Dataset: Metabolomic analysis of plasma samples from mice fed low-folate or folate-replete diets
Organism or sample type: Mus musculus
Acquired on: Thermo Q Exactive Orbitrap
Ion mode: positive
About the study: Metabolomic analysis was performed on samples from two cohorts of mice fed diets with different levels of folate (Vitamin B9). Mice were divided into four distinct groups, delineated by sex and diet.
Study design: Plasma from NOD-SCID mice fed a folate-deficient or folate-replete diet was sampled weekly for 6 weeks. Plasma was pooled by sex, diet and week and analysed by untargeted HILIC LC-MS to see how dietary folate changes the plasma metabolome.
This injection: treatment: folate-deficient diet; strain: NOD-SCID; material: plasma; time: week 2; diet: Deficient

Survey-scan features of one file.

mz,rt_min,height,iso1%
205.021,6.47,3.7e5,-
186.124,6.47,3.7e5,-
84.508,6.47,2.8e5,-
814.625,6.47,2.7e5,-
205.177,6.47,2.7e5,-
165.095,6.47,2.2e5,-
283.074,6.47,2.2e5,-
138.054,6.47,1.9e5,-
156.138,6.47,1.6e5,-
191.078,6.47,1.6e5,-
422.184,6.47,1.6e5,-
205.087,6.49,8.0e5,-
188.004,6.49,7.6e5,-
206.095,6.49,7.5e5,-
188.140,6.49,7.2e5,-
253.007,6.49,3.5e5,-
877.769,6.49,2.9e5,-
176.128,6.49,2.9e5,-
212.081,6.49,2.8e5,-
267.134,6.49,2.6e5,-
587.307,6.49,1.8e5,-
318.125,6.49,1.5e5,-
213.113,6.49,1.3e5,-
757.555,6.49,1.3e5,-
117.070,6.49,1.0e5,-
90.177,6.49,8.7e4,-
813.682,6.51,2.5e5,-
460.149,6.51,2.2e5,-
259.020,6.51,1.4e5,-
123.092,6.51,1.2e5,-
87.063,6.51,1.1e5,-
312.111,6.53,5.7e5,-
103.955,6.53,4.8e5,-
189.085,6.53,4.3e5,-
212.015,6.53,3.1e5,-
84.508,6.53,2.5e5,-
265.035,6.53,1.8e5,-
416.028,6.53,1.5e5,-
150.077,6.53,1.2e5,-
199.169,6.53,1.1e5,-
190.098,6.53,1.1e5,-
128.082,6.53,1.1e5,-
282.119,6.55,9.3e5,15
155.045,6.55,7.5e5,-
212.106,6.55,6.9e5,-
820.266,6.55,5.1e5,71
276.196,6.55,3.7e5,-
125.000,6.55,2.0e5,-
837.614,6.55,1.8e5,-
208.191,6.55,1.3e5,-
701.558,6.55,1.3e5,-
187.108,6.57,2.2e5,-
149.060,6.57,1.3e5,-
394.189,6.57,1.1e5,-
167.034,6.57,8.7e4,-
804.550,6.58,2.1e5,39
203.139,6.58,1.3e5,-
206.140,6.58,1.1e5,-
303.155,6.58,1.0e5,-
138.066,6.58,8.4e4,-
796.583,6.58,8.4e4,-
212.084,6.60,8.4e5,-
497.133,6.60,2.2e5,-
757.397,6.60,1.8e5,-
218.175,6.60,1.8e5,-
173.137,6.60,8.8e4,-
236.916,6.60,7.7e4,-
213.123,6.62,3.4e5,-
237.911,6.62,3.2e5,-
423.183,6.62,3.0e5,-
384.221,6.62,1.4e5,-
252.109,6.62,1.4e5,-
334.093,6.62,1.3e5,-
212.128,6.62,1.1e5,-
89.618,6.62,7.4e4,-
155.107,6.64,3.6e5,-
212.177,6.64,3.2e5,-
214.144,6.64,2.0e5,-
277.199,6.64,1.4e5,-
240.142,6.64,1.3e5,-
426.187,6.64,1.1e5,-
353.207,6.64,1.0e5,-
154.086,6.64,9.6e4,-
136.076,6.64,8.1e4,-
144.066,6.66,3.6e5,-
130.061,6.66,2.2e5,-
199.064,6.66,2.2e5,-
312.120,6.66,1.3e5,-
383.217,6.68,5.8e5,-
196.072,6.68,5.2e5,-
145.986,6.68,3.3e5,-
143.081,6.68,1.8e5,-
170.118,6.68,1.3e5,-
834.759,6.68,8.9e4,-
239.139,6.70,7.8e5,-
266.075,6.70,5.8e5,-
126.055,6.70,2.5e5,-
877.937,6.70,2.4e5,120
186.076,6.70,2.4e5,-
222.097,6.70,1.9e5,-
172.152,6.70,1.1e5,-
163.075,6.70,1.0e5,-
195.123,6.70,1.0e5,-
208.154,6.70,9.5e4,-
139.087,6.70,9.3e4,-
212.085,6.72,7.8e5,-
487.178,6.72,6.0e5,16
455.180,6.72,4.3e5,22
204.087,6.72,4.0e5,-
212.012,6.72,3.4e5,-
257.149,6.72,2.6e5,-
327.116,6.72,2.5e5,-
158.081,6.72,1.6e5,-
318.191,6.72,1.3e5,-
87.510,6.72,1.3e5,-
192.131,6.72,1.2e5,-
380.173,6.72,1.1e5,-
156.102,6.72,9.8e4,-
87.175,6.72,9.0e4,-
878.665,6.72,7.6e4,-
172.060,6.74,3.6e5,-
229.155,6.74,2.3e5,-
129.066,6.74,1.8e5,-
190.107,6.74,1.7e5,-
322.187,6.76,7.1e5,23
211.069,6.76,4.5e5,-
150.112,6.76,4.0e5,-
182.067,6.76,1.4e5,-
171.076,6.76,1.4e5,-
252.048,6.76,1.1e5,-
212.115,6.76,1.1e5,-
119.016,6.78,7.1e5,-
139.043,6.78,6.2e5,-
139.006,6.78,3.8e5,-
245.096,6.78,1.9e5,-
769.158,6.78,1.6e5,-
89.618,6.78,9.8e4,-
90.091,6.80,8.6e5,-
244.079,6.80,3.7e5,-
835.018,6.80,2.9e5,-
113.107,6.80,2.5e5,-
290.035,6.80,2.1e5,-
315.166,6.80,2.0e5,-
369.008,6.80,1.8e5,-
364.053,6.80,1.8e5,-
434.334,6.80,1.3e5,-
136.043,6.80,1.1e5,-
228.134,6.82,4.2e5,-
359.112,6.82,3.2e5,-
154.044,6.82,1.4e5,-
362.138,6.82,1.2e5,-
627.533,6.82,1.2e5,-
142.098,6.82,1.1e5,-
215.103,6.82,1.0e5,-
134.060,6.82,9.0e4,-
115.075,6.82,8.4e4,-
286.076,6.84,8.7e5,-
354.156,6.84,6.9e5,19
194.085,6.84,6.7e5,-
291.031,6.84,6.5e5,-
194.118,6.84,4.1e5,-
100.112,6.84,3.8e5,-
93.045,6.84,3.1e5,-
353.160,6.84,2.0e5,-
139.037,6.84,1.7e5,-
210.899,6.84,1.5e5,-
310.130,6.84,1.4e5,-
90.066,6.84,1.4e5,-
261.121,6.84,1.3e5,-
172.097,6.84,1.1e5,-
161.092,6.84,1.0e5,-
84.620,6.84,9.9e4,-
241.998,6.86,4.6e5,-
114.055,6.86,3.9e5,-
134.081,6.86,3.2e5,-
324.845,6.86,2.8e5,-
754.218,6.86,2.7e5,48
180.077,6.86,2.1e5,-
186.160,6.86,2.0e5,-
224.113,6.86,2.0e5,-
285.079,6.86,1.9e5,-
217.068,6.86,1.7e5,-
759.015,6.86,1.6e5,-
212.112,6.86,1.5e5,-
389.131,6.86,1.2e5,-
367.150,6.88,4.1e5,-
400.244,6.88,3.0e5,-
768.907,6.88,1.5e5,-
247.129,6.88,1.5e5,-
339.014,6.88,1.3e5,-
219.174,6.88,1.0e5,-
161.096,6.88,9.4e4,-
227.139,6.88,9.2e4,-
382.057,6.88,8.0e4,-
729.368,6.90,3.8e5,29
614.180,6.90,2.1e5,-
268.062,6.90,2.0e5,-
227.064,6.90,1.9e5,-
168.066,6.90,1.4e5,-
94.052,6.90,1.4e5,-
